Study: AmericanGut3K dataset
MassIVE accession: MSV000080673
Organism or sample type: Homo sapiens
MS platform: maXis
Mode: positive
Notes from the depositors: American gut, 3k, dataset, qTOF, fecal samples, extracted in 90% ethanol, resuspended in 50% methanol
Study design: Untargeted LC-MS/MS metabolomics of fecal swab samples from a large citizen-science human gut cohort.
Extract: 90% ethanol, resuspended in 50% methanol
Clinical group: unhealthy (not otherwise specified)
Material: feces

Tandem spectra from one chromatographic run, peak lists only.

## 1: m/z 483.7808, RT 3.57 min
89.060 <1.00>; 102.069 <0.17>; 102.104 <0.10>; 133.086 <0.89>; 144.077 <0.22>; 155.098 <0.22>; 166.090 <0.39>; 177.114 <0.81>; 188.103 <0.44>; 199.127 <0.26>; 210.116 <0.27>; 221.140 <0.22>; 229.073 <0.10>; 230.150 <0.11>; 232.131 <0.31>; 243.157 <0.15>; 247.087 <0.17>; 254.144 <0.22>; 265.166 <0.19>; 472.282 <0.13>; 473.304 <0.12>; 481.269 <0.17>

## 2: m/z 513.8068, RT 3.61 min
87.044 <0.10>; 89.061 <0.73>; 124.080 <0.13>; 133.085 <1.00>; 177.112 <0.73>; 188.105 <0.32>; 210.119 <0.24>; 219.122 <0.08>; 221.137 <0.22>; 232.131 <0.35>; 254.142 <0.18>; 265.162 <0.09>; 276.159 <0.17>; 461.265 <0.09>; 494.296 <0.10>; 502.812 <0.15>; 503.320 <0.17>; 505.291 <0.86>; 505.744 <0.10>; 505.796 <0.37>; 507.284 <0.10>; 511.180 <0.20>

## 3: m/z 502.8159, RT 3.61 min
80.055 <0.13>; 87.045 <0.26>; 89.061 <0.79>; 90.065 <0.12>; 102.069 <0.22>; 117.090 <0.13>; 124.082 <0.13>; 133.086 <1.00>; 134.088 <0.13>; 144.077 <0.26>; 155.102 <0.15>; 166.090 <0.16>; 177.113 <0.59>; 188.107 <0.19>; 199.123 <0.21>; 221.140 <0.41>; 232.126 <0.14>; 243.151 <0.12>; 254.144 <0.12>; 265.160 <0.14>; 287.172 <0.13>; 501.258 <0.17>

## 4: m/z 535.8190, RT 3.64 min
89.061 <0.81>; 133.086 <0.99>; 144.078 <0.19>; 149.024 <0.23>; 166.092 <0.17>; 177.112 <0.47>; 188.106 <0.37>; 193.050 <0.93>; 194.052 <0.20>; 210.118 <0.13>; 221.141 <0.24>; 232.130 <0.33>; 237.075 <0.18>; 254.144 <0.18>; 276.160 <0.14>; 519.241 <0.65>; 524.830 <0.25>; 525.337 <0.25>; 527.310 <1.00>; 527.806 <0.48>; 533.342 <0.14>; 535.817 <0.69>

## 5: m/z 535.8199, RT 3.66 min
80.057 <0.10>; 89.060 <0.99>; 133.084 <1.00>; 144.080 <0.12>; 149.020 <0.10>; 166.090 <0.13>; 177.114 <0.72>; 193.050 <0.92>; 194.056 <0.16>; 199.124 <0.14>; 210.118 <0.18>; 221.137 <0.45>; 232.134 <0.10>; 237.074 <0.14>; 243.151 <0.10>; 254.142 <0.25>; 519.250 <0.33>; 520.232 <0.09>; 524.824 <0.14>; 527.304 <0.45>; 527.813 <0.22>; 535.814 <0.45>

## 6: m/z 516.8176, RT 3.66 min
89.061 <0.68>; 91.064 <0.06>; 124.083 <0.12>; 133.086 <1.00>; 134.089 <0.15>; 146.095 <0.10>; 147.062 <0.08>; 166.091 <0.12>; 168.112 <0.07>; 177.114 <0.44>; 181.071 <0.07>; 193.049 <0.43>; 199.128 <0.14>; 217.096 <0.10>; 221.137 <0.21>; 229.040 <0.07>; 237.074 <0.08>; 243.145 <0.06>; 252.156 <0.08>; 265.172 <0.07>; 283.170 <0.09>; 359.839 <0.06>

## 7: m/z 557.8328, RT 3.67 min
89.060 <0.44>; 133.086 <0.85>; 144.079 <0.26>; 166.091 <0.11>; 177.113 <0.46>; 188.105 <0.30>; 210.118 <0.21>; 221.139 <0.14>; 232.129 <0.23>; 243.156 <0.13>; 254.144 <0.21>; 276.158 <0.17>; 298.176 <0.11>; 353.216 <0.10>; 546.844 <0.22>; 547.347 <0.26>; 549.320 <1.00>; 549.827 <0.28>; 550.318 <0.19>; 555.346 <0.11>; 555.860 <0.13>; 557.831 <0.77>

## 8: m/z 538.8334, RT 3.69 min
80.056 <0.10>; 89.061 <0.83>; 90.063 <0.14>; 102.070 <0.28>; 127.100 <0.11>; 131.070 <0.14>; 133.086 <1.00>; 149.023 <0.16>; 155.101 <0.28>; 175.098 <0.14>; 177.113 <0.81>; 193.048 <0.29>; 197.044 <0.13>; 199.127 <0.41>; 221.135 <0.50>; 226.097 <0.13>; 265.174 <0.14>; 336.178 <0.12>; 367.161 <0.11>; 442.063 <0.12>; 517.961 <0.12>; 537.332 <0.11>

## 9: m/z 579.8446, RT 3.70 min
87.045 <0.10>; 89.061 <0.57>; 133.085 <0.47>; 149.027 <0.17>; 177.114 <0.53>; 188.104 <0.14>; 193.050 <0.91>; 194.057 <0.18>; 210.117 <0.12>; 232.130 <0.15>; 254.145 <0.18>; 265.168 <0.10>; 276.160 <0.17>; 563.273 <0.43>; 568.854 <0.30>; 569.354 <0.19>; 571.335 <0.71>; 571.837 <0.33>; 572.342 <0.13>; 577.366 <0.24>; 577.869 <0.12>; 579.845 <1.00>

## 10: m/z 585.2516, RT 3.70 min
133.090 <0.03>; 175.100 <0.03>; 345.096 <0.02>; 552.296 <0.02>; 565.264 <0.03>; 582.239 <0.03>; 582.326 <0.91>; 582.718 <0.02>; 582.826 <0.65>; 582.896 <0.03>; 583.330 <0.26>; 585.252 <1.00>

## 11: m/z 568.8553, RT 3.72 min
89.061 <0.83>; 102.068 <0.12>; 124.083 <0.25>; 131.072 <0.12>; 133.086 <1.00>; 134.090 <0.12>; 144.078 <0.08>; 166.089 <0.33>; 175.095 <0.07>; 177.111 <0.61>; 188.103 <0.28>; 193.052 <0.09>; 210.115 <0.29>; 221.139 <0.44>; 232.128 <0.30>; 243.151 <0.27>; 252.170 <0.09>; 265.166 <0.16>; 309.190 <0.07>; 479.246 <0.10>; 567.297 <0.16>; 568.854 <0.18>

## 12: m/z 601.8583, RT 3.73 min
89.060 <0.41>; 124.080 <0.10>; 133.088 <0.70>; 134.090 <0.10>; 144.079 <0.18>; 177.110 <0.38>; 188.104 <0.24>; 210.118 <0.09>; 221.143 <0.09>; 254.141 <0.09>; 276.159 <0.09>; 298.171 <0.08>; 386.221 <0.08>; 582.873 <0.09>; 590.873 <0.26>; 591.377 <0.20>; 593.345 <0.35>; 593.847 <0.39>; 594.357 <0.14>; 599.374 <0.21>; 599.882 <0.10>; 601.857 <1.00>

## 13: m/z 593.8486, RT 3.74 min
87.043 <0.17>; 89.061 <0.95>; 117.094 <0.11>; 133.088 <1.00>; 134.093 <0.09>; 144.078 <0.21>; 166.089 <0.22>; 175.101 <0.13>; 177.113 <0.78>; 188.106 <0.21>; 210.116 <0.26>; 221.140 <0.37>; 232.131 <0.28>; 243.155 <0.15>; 254.143 <0.19>; 265.163 <0.19>; 298.168 <0.18>; 441.272 <0.10>; 590.821 <0.17>; 590.861 <0.19>; 591.371 <0.15>; 593.846 <0.20>

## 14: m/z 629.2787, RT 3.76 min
97.066 <0.02>; 133.087 <0.06>; 136.920 <0.02>; 194.053 <0.04>; 236.005 <0.02>; 239.105 <0.02>; 240.090 <0.02>; 327.067 <0.02>; 353.088 <0.02>; 369.184 <0.03>; 372.189 <0.02>; 465.687 <0.02>; 499.261 <0.02>; 540.206 <0.02>; 616.701 <0.02>; 623.842 <0.02>; 626.349 <0.80>; 626.856 <0.59>; 627.178 <0.02>; 627.300 <0.03>; 627.349 <0.18>; 629.279 <1.00>

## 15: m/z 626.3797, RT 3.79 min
87.043 <0.03>; 89.061 <0.09>; 124.084 <0.04>; 133.086 <0.14>; 155.100 <0.05>; 177.113 <0.11>; 193.051 <0.03>; 199.126 <0.05>; 221.139 <0.07>; 243.151 <0.03>; 245.939 <0.04>; 265.167 <0.04>; 269.936 <0.03>; 456.993 <0.02>; 541.011 <0.05>; 615.367 <0.03>; 622.029 <0.07>; 623.031 <1.00>; 623.870 <0.09>; 624.033 <0.31>; 624.333 <0.03>; 624.373 <0.07>

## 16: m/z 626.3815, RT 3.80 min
89.060 <0.10>; 124.081 <0.04>; 133.086 <0.13>; 155.100 <0.03>; 177.113 <0.10>; 199.125 <0.04>; 221.138 <0.03>; 243.150 <0.03>; 245.939 <0.04>; 247.933 <0.02>; 265.163 <0.04>; 285.953 <0.02>; 289.940 <0.03>; 476.989 <0.02>; 541.009 <0.05>; 542.010 <0.02>; 559.019 <0.03>; 622.031 <0.06>; 623.032 <1.00>; 623.873 <0.02>; 624.031 <0.26>; 624.376 <0.03>

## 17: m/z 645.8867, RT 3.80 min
89.061 <0.50>; 131.069 <0.08>; 133.086 <0.64>; 144.078 <0.10>; 175.100 <0.08>; 177.114 <0.32>; 221.140 <0.20>; 232.130 <0.10>; 243.161 <0.10>; 256.177 <0.07>; 276.156 <0.12>; 309.188 <0.08>; 634.879 <0.09>; 635.398 <0.14>; 635.894 <0.11>; 637.371 <0.52>; 637.879 <0.42>; 643.334 <0.14>; 643.407 <0.25>; 643.919 <0.29>; 644.007 <0.47>; 645.885 <1.00>

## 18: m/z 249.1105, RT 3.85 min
87.043 <0.03>; 115.043 <0.04>; 120.045 <0.03>; 121.075 <0.04>; 133.067 <0.03>; 143.001 <0.03>; 153.017 <0.02>; 156.112 <0.03>; 163.172 <0.05>; 167.082 <0.03>; 182.071 <0.03>; 190.812 <0.03>; 190.934 <0.03>; 199.107 <0.04>; 200.852 <0.05>; 214.155 <0.04>; 222.187 <0.03>; 243.095 <0.05>; 249.110 <1.00>

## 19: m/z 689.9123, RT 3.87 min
89.060 <1.00>; 117.088 <0.10>; 133.086 <0.94>; 161.117 <0.15>; 177.113 <0.52>; 212.133 <0.09>; 221.139 <0.23>; 244.165 <0.11>; 265.166 <0.22>; 287.180 <0.13>; 353.223 <0.13>; 441.259 <0.10>; 457.272 <0.10>; 484.868 <0.10>; 523.163 <0.10>; 622.026 <0.12>; 648.851 <0.09>; 678.921 <0.20>; 681.394 <0.09>; 687.422 <0.16>; 687.933 <0.29>; 689.906 <0.52>

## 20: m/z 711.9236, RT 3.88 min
89.060 <0.59>; 124.082 <0.10>; 133.084 <0.36>; 154.083 <0.10>; 177.113 <0.34>; 193.049 <0.59>; 221.140 <0.24>; 230.149 <0.10>; 237.082 <0.10>; 240.121 <0.09>; 391.197 <0.10>; 403.023 <0.10>; 553.324 <0.12>; 635.376 <0.11>; 683.776 <0.10>; 700.933 <0.30>; 701.459 <0.15>; 703.406 <0.29>; 704.409 <0.11>; 709.444 <0.39>; 709.962 <0.41>; 711.924 <1.00>

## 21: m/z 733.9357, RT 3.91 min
87.044 <0.21>; 89.057 <0.19>; 105.043 <0.20>; 133.084 <1.00>; 177.115 <0.59>; 214.938 <0.17>; 254.143 <0.22>; 265.162 <0.30>; 295.698 <0.23>; 301.175 <0.18>; 342.194 <0.19>; 387.248 <0.17>; 491.180 <0.17>; 622.041 <0.18>; 722.960 <0.24>; 723.469 <0.26>; 725.440 <0.45>; 725.926 <0.26>; 731.381 <0.29>; 731.457 <0.46>; 731.963 <0.82>; 733.946 <0.77>

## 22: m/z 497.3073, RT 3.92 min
80.056 <0.29>; 87.045 <0.14>; 89.061 <0.83>; 102.068 <0.25>; 124.082 <0.27>; 131.070 <0.13>; 133.086 <1.00>; 134.089 <0.11>; 136.129 <0.10>; 144.080 <0.11>; 146.095 <0.13>; 155.101 <0.23>; 166.091 <0.47>; 168.107 <0.12>; 177.112 <0.54>; 188.106 <0.19>; 199.124 <0.13>; 210.115 <0.16>; 215.133 <0.11>; 221.140 <0.27>; 232.130 <0.21>; 491.282 <0.12>

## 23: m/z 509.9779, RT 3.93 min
89.059 <0.48>; 102.070 <0.11>; 133.087 <0.30>; 134.091 <0.10>; 144.078 <0.33>; 159.009 <0.09>; 166.091 <0.34>; 177.113 <0.40>; 188.104 <0.28>; 199.128 <0.14>; 221.136 <0.17>; 232.132 <0.23>; 254.150 <0.16>; 274.178 <0.20>; 275.189 <0.13>; 278.171 <0.11>; 320.186 <1.00>; 321.192 <0.10>; 323.850 <0.14>; 492.291 <0.15>; 504.990 <0.10>; 505.119 <0.10>

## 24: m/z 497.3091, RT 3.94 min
80.054 <0.20>; 89.060 <0.76>; 102.067 <0.40>; 121.063 <0.20>; 124.080 <0.18>; 133.087 <1.00>; 144.074 <0.20>; 146.094 <0.34>; 155.101 <0.19>; 166.092 <0.23>; 177.115 <0.68>; 199.129 <0.24>; 210.120 <0.19>; 215.129 <0.15>; 221.139 <0.31>; 235.099 <0.14>; 292.190 <0.22>; 336.871 <0.16>; 366.036 <0.17>; 402.192 <0.18>; 476.348 <0.14>; 479.237 <0.13>

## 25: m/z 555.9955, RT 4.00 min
87.047 <0.18>; 89.061 <0.72>; 124.081 <0.18>; 133.087 <1.00>; 144.079 <0.70>; 166.091 <0.22>; 175.092 <0.15>; 177.110 <0.73>; 178.119 <0.24>; 188.103 <0.20>; 199.122 <0.19>; 221.139 <0.61>; 232.129 <0.25>; 243.151 <0.48>; 251.082 <0.16>; 254.142 <0.22>; 257.818 <0.18>; 265.165 <0.27>; 331.194 <0.20>; 463.249 <0.15>; 481.272 <0.20>; 549.983 <0.23>

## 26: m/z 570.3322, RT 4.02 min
89.062 <0.95>; 99.987 <0.40>; 102.067 <0.67>; 124.081 <0.38>; 133.085 <1.00>; 166.092 <0.38>; 168.107 <0.30>; 177.111 <0.40>; 188.104 <0.62>; 210.120 <0.48>; 221.135 <0.47>; 232.132 <0.35>; 254.144 <0.43>; 265.144 <0.49>; 272.123 <0.29>; 276.160 <0.48>; 301.841 <0.27>; 353.026 <0.28>; 353.189 <0.27>; 398.159 <0.30>; 564.995 <0.36>; 570.328 <0.88>

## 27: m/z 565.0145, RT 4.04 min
80.057 <0.33>; 89.059 <0.72>; 102.073 <0.18>; 107.077 <0.11>; 113.059 <0.12>; 124.080 <0.12>; 133.087 <1.00>; 134.090 <0.22>; 144.078 <0.12>; 146.091 <0.15>; 155.100 <0.60>; 168.107 <0.12>; 175.097 <0.10>; 177.111 <0.90>; 190.118 <0.14>; 199.129 <0.28>; 210.111 <0.13>; 212.138 <0.09>; 221.140 <0.36>; 243.156 <0.23>; 283.176 <0.13>; 287.142 <0.11>

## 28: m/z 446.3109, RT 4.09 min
89.061 <0.10>; 114.093 <0.19>; 133.088 <0.09>; 147.117 <0.06>; 156.136 <0.07>; 160.099 <0.57>; 168.058 <0.07>; 212.159 <0.07>; 230.176 <0.15>; 232.998 <0.06>; 238.152 <0.10>; 254.177 <0.07>; 260.185 <0.24>; 267.178 <0.11>; 293.208 <0.08>; 302.078 <0.07>; 311.219 <0.06>; 313.234 <0.08>; 315.191 <0.09>; 321.114 <0.07>; 410.279 <0.08>; 446.309 <1.00>

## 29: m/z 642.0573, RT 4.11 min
89.061 <0.61>; 107.074 <0.52>; 133.088 <1.00>; 168.974 <0.25>; 188.105 <0.45>; 199.128 <0.26>; 208.133 <0.29>; 221.140 <0.67>; 243.155 <0.61>; 254.134 <0.29>; 274.118 <0.33>; 276.158 <0.30>; 279.816 <0.29>; 301.852 <0.40>; 351.896 <0.30>; 518.005 <0.36>; 631.049 <0.30>; 634.011 <0.37>; 635.743 <0.34>; 636.722 <0.26>; 637.055 <0.36>; 640.409 <0.66>

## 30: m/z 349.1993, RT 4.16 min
76.974 <0.05>; 81.072 <0.11>; 93.077 <0.05>; 97.104 <0.05>; 105.035 <0.07>; 105.071 <0.05>; 112.089 <0.06>; 135.118 <0.09>; 175.032 <0.06>; 187.133 <0.05>; 224.001 <0.07>; 227.206 <0.06>; 257.107 <0.06>; 272.167 <0.06>; 273.142 <0.07>; 287.023 <0.06>; 293.211 <0.07>; 300.924 <0.08>; 311.226 <0.06>; 313.236 <0.06>; 330.193 <0.05>; 349.197 <1.00>

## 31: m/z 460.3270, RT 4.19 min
95.087 <0.22>; 128.113 <0.11>; 133.089 <0.30>; 139.115 <0.21>; 140.115 <0.11>; 142.120 <0.14>; 174.114 <0.52>; 198.188 <0.14>; 199.213 <0.12>; 210.183 <0.13>; 244.191 <0.15>; 259.176 <0.14>; 270.208 <0.40>; 271.219 <0.12>; 274.201 <0.11>; 293.212 <0.16>; 316.211 <0.20>; 442.042 <0.11>; 442.322 <0.28>; 457.929 <0.11>; 458.308 <0.51>; 460.326 <1.00>

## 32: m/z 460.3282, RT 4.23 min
86.098 <0.09>; 128.108 <0.25>; 158.116 <0.08>; 174.112 <1.00>; 184.175 <0.09>; 193.127 <0.08>; 198.183 <0.14>; 212.166 <0.07>; 258.170 <0.13>; 270.208 <0.08>; 272.183 <0.11>; 274.210 <0.10>; 292.204 <0.08>; 293.209 <0.20>; 311.228 <0.11>; 316.209 <0.16>; 346.239 <0.08>; 389.255 <0.08>; 442.318 <0.25>; 443.322 <0.07>; 445.499 <0.10>; 460.328 <0.93>

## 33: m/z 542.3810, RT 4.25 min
89.061 <0.12>; 100.074 <0.09>; 129.102 <0.09>; 133.085 <0.17>; 155.096 <0.09>; 168.104 <0.09>; 181.097 <0.09>; 210.119 <0.10>; 223.133 <0.10>; 233.066 <0.09>; 277.161 <0.10>; 294.220 <0.13>; 307.148 <0.11>; 349.163 <0.09>; 357.225 <0.10>; 401.120 <0.09>; 477.799 <0.10>; 483.341 <0.11>; 493.110 <0.09>; 509.019 <0.11>; 524.370 <0.23>; 542.377 <1.00>

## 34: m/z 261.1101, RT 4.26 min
120.079 <0.92>; 152.080 <1.00>; 159.043 <1.00>; 159.970 <0.75>; 161.078 <0.92>; 189.166 <0.71>; 231.102 <0.87>; 239.039 <0.92>

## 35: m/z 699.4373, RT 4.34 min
177.106 <0.04>; 211.063 <0.04>; 229.075 <0.10>; 230.075 <0.04>; 245.069 <0.03>; 247.085 <0.16>; 251.099 <0.07>; 269.106 <0.08>; 287.118 <0.05>; 333.173 <0.06>; 334.181 <0.03>; 351.186 <0.16>; 353.230 <0.27>; 354.243 <0.03>; 367.209 <0.27>; 368.192 <0.04>; 369.196 <1.00>; 370.201 <0.18>; 387.205 <0.58>; 524.180 <0.03>; 697.414 <0.05>; 699.437 <0.74>

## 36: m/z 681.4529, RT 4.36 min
349.200 <0.02>; 351.215 <0.44>; 352.218 <0.07>; 353.230 <1.00>; 354.232 <0.20>; 355.233 <0.02>; 369.198 <0.02>

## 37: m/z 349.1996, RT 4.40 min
80.068 <0.04>; 109.099 <0.06>; 123.011 <0.04>; 151.112 <0.07>; 153.115 <0.04>; 156.112 <0.08>; 161.131 <0.04>; 172.138 <0.07>; 201.050 <0.04>; 211.157 <0.04>; 213.147 <0.05>; 227.175 <0.04>; 230.052 <0.04>; 237.083 <0.04>; 248.999 <0.05>; 260.135 <0.04>; 261.147 <0.08>; 295.227 <0.04>; 295.958 <0.04>; 314.238 <0.05>; 339.006 <0.04>; 349.199 <1.00>

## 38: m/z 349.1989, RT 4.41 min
85.066 <0.03>; 109.103 <0.04>; 113.099 <0.04>; 123.115 <0.04>; 125.098 <0.04>; 155.104 <0.05>; 165.157 <0.04>; 173.122 <0.04>; 179.147 <0.04>; 185.120 <0.04>; 197.082 <0.04>; 240.049 <0.04>; 253.931 <0.03>; 261.141 <0.05>; 264.971 <0.05>; 270.145 <0.03>; 279.967 <0.04>; 293.197 <0.03>; 323.146 <0.04>; 330.145 <0.05>; 347.243 <0.04>; 349.199 <1.00>

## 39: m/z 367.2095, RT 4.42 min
101.065 <0.57>; 109.027 <0.54>; 119.087 <0.54>; 174.023 <0.65>; 175.106 <0.76>; 179.104 <0.44>; 190.130 <0.57>; 195.097 <0.76>; 207.080 <0.61>; 219.946 <0.54>; 234.118 <0.54>; 237.102 <0.57>; 251.120 <1.00>; 251.185 <0.48>; 283.324 <0.52>; 287.118 <0.50>; 294.239 <0.63>; 307.114 <0.57>; 331.184 <0.87>; 349.192 <0.85>; 349.246 <0.46>; 365.148 <0.56>

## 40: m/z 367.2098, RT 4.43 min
107.085 <0.06>; 171.011 <0.06>; 181.180 <0.06>; 189.115 <0.06>; 195.096 <0.13>; 211.022 <0.06>; 211.074 <0.08>; 230.080 <0.07>; 234.124 <0.15>; 247.087 <0.10>; 248.095 <0.07>; 266.149 <0.08>; 281.131 <0.07>; 282.121 <0.07>; 295.150 <0.08>; 302.720 <0.08>; 307.154 <0.09>; 321.119 <0.06>; 341.097 <0.08>; 365.143 <0.07>; 365.199 <0.12>; 367.210 <1.00>

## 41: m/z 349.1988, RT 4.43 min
113.098 <0.04>; 123.075 <0.03>; 127.040 <0.04>; 142.075 <0.03>; 151.076 <0.03>; 155.108 <0.04>; 177.128 <0.04>; 189.167 <0.03>; 191.075 <0.03>; 207.089 <0.03>; 209.155 <0.03>; 211.151 <0.05>; 225.118 <0.03>; 239.093 <0.03>; 270.150 <0.03>; 274.109 <0.03>; 276.204 <0.03>; 292.209 <0.04>; 320.945 <0.03>; 324.011 <0.03>; 347.174 <0.07>; 349.199 <1.00>

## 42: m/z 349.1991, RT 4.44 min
81.072 <0.04>; 87.045 <0.03>; 89.060 <0.03>; 130.078 <0.05>; 135.124 <0.04>; 149.137 <0.04>; 153.129 <0.03>; 177.128 <0.04>; 195.911 <0.03>; 220.940 <0.03>; 227.167 <0.03>; 229.075 <0.04>; 239.094 <0.03>; 247.084 <0.04>; 261.150 <0.06>; 276.204 <0.03>; 283.092 <0.04>; 291.111 <0.03>; 298.335 <0.03>; 321.123 <0.03>; 347.190 <0.05>; 349.198 <1.00>

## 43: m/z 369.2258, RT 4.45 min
142.120 <0.08>; 154.090 <0.08>; 195.101 <0.69>; 196.099 <0.12>; 209.117 <0.09>; 210.148 <0.10>; 229.922 <0.08>; 234.123 <0.14>; 251.126 <0.32>; 268.157 <0.09>; 291.203 <0.09>; 307.108 <0.08>; 319.002 <0.07>; 324.214 <0.22>; 330.236 <0.07>; 333.952 <0.08>; 339.000 <0.08>; 351.224 <0.08>; 360.006 <0.11>; 367.171 <0.28>; 367.213 <0.93>; 369.225 <1.00>

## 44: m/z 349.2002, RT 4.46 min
109.103 <0.05>; 120.081 <0.04>; 144.072 <0.03>; 159.105 <0.04>; 161.124 <0.03>; 179.071 <0.02>; 193.116 <0.03>; 196.076 <0.03>; 211.063 <0.03>; 242.931 <0.02>; 255.093 <0.03>; 262.133 <0.03>; 264.154 <0.03>; 292.232 <0.04>; 294.214 <0.05>; 306.147 <0.03>; 312.199 <0.03>; 315.149 <0.03>; 321.833 <0.03>; 328.047 <0.03>; 347.160 <0.08>; 349.201 <1.00>

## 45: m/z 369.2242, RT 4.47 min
138.099 <0.11>; 147.117 <0.11>; 187.154 <0.13>; 193.124 <0.21>; 195.098 <0.30>; 195.137 <0.12>; 209.119 <0.22>; 234.121 <0.14>; 251.128 <0.23>; 253.184 <0.12>; 283.129 <0.11>; 307.153 <0.15>; 309.167 <0.22>; 318.131 <0.11>; 334.121 <0.12>; 335.205 <0.23>; 335.239 <0.13>; 337.416 <0.11>; 353.249 <0.42>; 354.263 <0.14>; 367.210 <1.00>; 369.226 <0.86>

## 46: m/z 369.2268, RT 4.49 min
81.037 <0.06>; 151.074 <0.06>; 156.145 <0.06>; 159.005 <0.06>; 166.096 <0.10>; 185.132 <0.06>; 209.115 <0.26>; 211.143 <0.11>; 235.130 <0.11>; 251.127 <0.09>; 251.162 <0.08>; 253.162 <0.08>; 281.136 <0.28>; 285.949 <0.07>; 324.190 <0.06>; 335.237 <0.16>; 344.873 <0.07>; 351.212 <0.14>; 353.196 <0.05>; 353.250 <0.14>; 367.207 <0.76>; 369.226 <1.00>

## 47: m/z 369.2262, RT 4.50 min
168.139 <0.03>; 171.123 <0.02>; 195.100 <0.05>; 197.120 <0.03>; 205.127 <0.03>; 209.117 <0.14>; 210.122 <0.02>; 247.932 <0.03>; 251.123 <0.06>; 277.138 <0.03>; 281.141 <0.10>; 282.136 <0.03>; 282.170 <0.03>; 293.144 <0.03>; 332.783 <0.02>; 335.225 <0.02>; 335.245 <0.04>; 349.001 <0.03>; 353.251 <0.09>; 354.252 <0.03>; 367.210 <0.75>; 369.225 <1.00>

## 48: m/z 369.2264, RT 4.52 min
121.100 <0.04>; 123.070 <0.04>; 133.068 <0.04>; 151.017 <0.04>; 157.104 <0.04>; 167.146 <0.04>; 195.100 <0.04>; 209.115 <0.25>; 210.149 <0.05>; 276.161 <0.04>; 281.134 <0.30>; 282.139 <0.11>; 309.182 <0.04>; 311.203 <0.06>; 317.001 <0.04>; 319.216 <0.06>; 349.193 <0.07>; 353.249 <0.05>; 364.049 <0.04>; 367.174 <0.18>; 367.211 <0.29>; 369.225 <1.00>

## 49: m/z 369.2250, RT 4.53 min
80.057 <0.07>; 83.087 <0.07>; 112.112 <0.07>; 119.090 <0.07>; 139.042 <0.08>; 167.036 <0.08>; 196.106 <0.11>; 205.123 <0.10>; 209.118 <0.20>; 245.138 <0.07>; 247.085 <0.08>; 280.064 <0.08>; 281.134 <0.41>; 282.147 <0.07>; 293.132 <0.08>; 307.153 <0.08>; 316.206 <0.08>; 319.223 <0.10>; 335.221 <0.09>; 351.759 <0.09>; 367.200 <0.55>; 369.225 <1.00>

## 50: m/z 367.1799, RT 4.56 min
132.965 <0.16>; 136.115 <0.16>; 138.052 <0.23>; 149.047 <0.15>; 173.047 <0.17>; 176.053 <0.16>; 209.113 <0.33>; 212.158 <0.16>; 225.109 <0.15>; 237.112 <0.15>; 251.090 <0.16>; 251.132 <0.15>; 263.107 <0.15>; 281.139 <0.57>; 288.026 <0.17>; 293.138 <0.35>; 296.230 <0.20>; 303.196 <0.17>; 307.193 <0.27>; 347.199 <0.19>; 349.134 <0.15>; 367.176 <1.00>

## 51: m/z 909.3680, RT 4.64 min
87.043 <0.08>; 89.061 <0.16>; 215.033 <0.06>; 257.105 <0.07>; 370.131 <0.08>; 403.135 <0.08>; 446.124 <0.08>; 459.271 <0.06>; 527.024 <0.06>; 543.233 <0.06>; 547.296 <0.07>; 565.125 <0.06>; 576.762 <0.10>; 581.159 <0.07>; 635.210 <0.09>; 729.327 <0.09>; 746.321 <0.06>; 784.070 <0.08>; 788.390 <0.06>; 902.380 <0.08>; 907.455 <0.11>; 909.375 <1.00>

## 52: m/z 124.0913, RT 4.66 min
105.047 <0.04>; 107.059 <0.05>; 108.958 <0.04>; 113.964 <0.08>; 124.088 <1.00>

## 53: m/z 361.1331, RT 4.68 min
81.074 <0.17>; 99.094 <0.10>; 143.083 <0.17>; 151.115 <0.10>; 165.072 <0.37>; 166.084 <0.48>; 191.142 <0.21>; 196.151 <0.16>; 200.038 <0.10>; 201.047 <1.00>; 202.054 <0.17>; 203.044 <0.21>; 204.054 <0.12>; 213.052 <0.11>; 215.121 <0.13>; 240.058 <0.13>; 251.166 <0.11>; 308.117 <0.10>; 336.127 <0.14>; 349.002 <0.11>; 359.185 <0.11>; 361.129 <0.27>

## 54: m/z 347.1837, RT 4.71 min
85.030 <0.08>; 99.080 <0.08>; 103.054 <0.11>; 121.103 <0.10>; 125.095 <0.07>; 136.918 <0.10>; 146.092 <0.08>; 156.100 <0.10>; 156.122 <0.13>; 167.109 <0.08>; 181.102 <0.09>; 181.122 <0.09>; 194.120 <0.09>; 227.237 <0.09>; 281.048 <0.08>; 283.158 <0.11>; 295.017 <0.08>; 295.218 <0.12>; 326.070 <0.09>; 328.198 <0.09>; 329.180 <0.11>; 347.180 <1.00>

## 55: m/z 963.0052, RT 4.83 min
129.054 <0.17>; 147.059 <0.07>; 185.047 <0.06>; 331.102 <0.56>; 332.104 <0.07>; 379.090 <0.14>; 391.119 <0.10>; 415.122 <0.15>; 423.361 <0.10>; 427.120 <0.18>; 441.377 <0.07>; 445.128 <0.38>; 446.136 <0.13>; 489.122 <0.10>; 507.131 <1.00>; 508.141 <0.17>; 525.137 <0.14>; 657.395 <0.09>; 819.444 <0.06>; 889.484 <0.06>; 889.925 <0.06>; 963.014 <0.28>

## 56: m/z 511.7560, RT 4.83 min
124.992 <0.04>; 170.998 <0.03>; 177.165 <0.03>; 185.015 <0.04>; 189.163 <0.03>; 199.036 <0.04>; 203.022 <0.03>; 231.020 <0.03>; 237.030 <0.05>; 261.027 <0.07>; 275.001 <0.03>; 279.039 <0.16>; 293.024 <0.03>; 335.026 <0.05>; 426.116 <0.03>; 481.087 <0.10>; 491.242 <0.27>; 491.451 <0.03>; 491.743 <0.11>; 500.248 <1.00>; 500.751 <0.38>; 501.256 <0.13>

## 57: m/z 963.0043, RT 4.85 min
147.168 <0.06>; 219.136 <0.07>; 281.069 <0.09>; 303.040 <0.09>; 331.101 <0.48>; 332.100 <0.09>; 371.459 <0.08>; 377.036 <0.08>; 391.118 <0.10>; 415.124 <0.16>; 427.119 <0.18>; 445.133 <0.42>; 446.137 <0.07>; 491.737 <0.07>; 507.132 <1.00>; 508.136 <0.17>; 509.129 <0.10>; 525.144 <0.27>; 690.166 <0.09>; 733.821 <0.10>; 889.460 <0.07>; 962.998 <0.28>

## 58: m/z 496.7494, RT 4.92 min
147.120 <0.06>; 159.113 <0.08>; 170.996 <0.08>; 185.012 <0.07>; 204.182 <0.06>; 211.084 <0.06>; 215.181 <0.07>; 231.025 <0.11>; 249.030 <0.08>; 273.108 <0.07>; 305.015 <0.08>; 323.033 <0.09>; 336.148 <0.07>; 451.075 <0.11>; 476.243 <0.32>; 476.731 <0.09>; 477.734 <0.06>; 484.459 <0.06>; 485.241 <1.00>; 485.746 <0.53>; 486.249 <0.18>; 487.247 <0.07>

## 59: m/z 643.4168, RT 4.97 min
147.086 <0.03>; 175.100 <0.03>; 191.140 <0.03>; 237.099 <0.03>; 255.204 <0.02>; 293.226 <0.02>; 318.692 <0.03>; 329.164 <0.02>; 331.157 <0.02>; 332.189 <0.02>; 332.220 <0.03>; 333.203 <1.00>; 334.212 <0.20>; 337.233 <0.06>; 351.100 <0.02>; 353.190 <0.02>; 368.179 <0.02>; 482.269 <0.02>; 569.239 <0.02>; 639.458 <0.02>; 640.953 <0.02>; 641.342 <0.02>

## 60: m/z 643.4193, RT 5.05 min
125.095 <0.02>; 128.113 <0.03>; 155.109 <0.02>; 242.141 <0.02>; 311.228 <0.02>; 325.230 <0.02>; 333.203 <1.00>; 334.206 <0.30>; 335.173 <0.04>; 335.224 <0.12>; 336.230 <0.05>; 337.157 <0.02>; 337.238 <0.06>; 343.131 <0.06>; 349.182 <0.02>; 367.857 <0.02>; 385.198 <0.03>; 537.669 <0.03>; 641.261 <0.02>; 641.309 <0.03>; 641.366 <0.05>
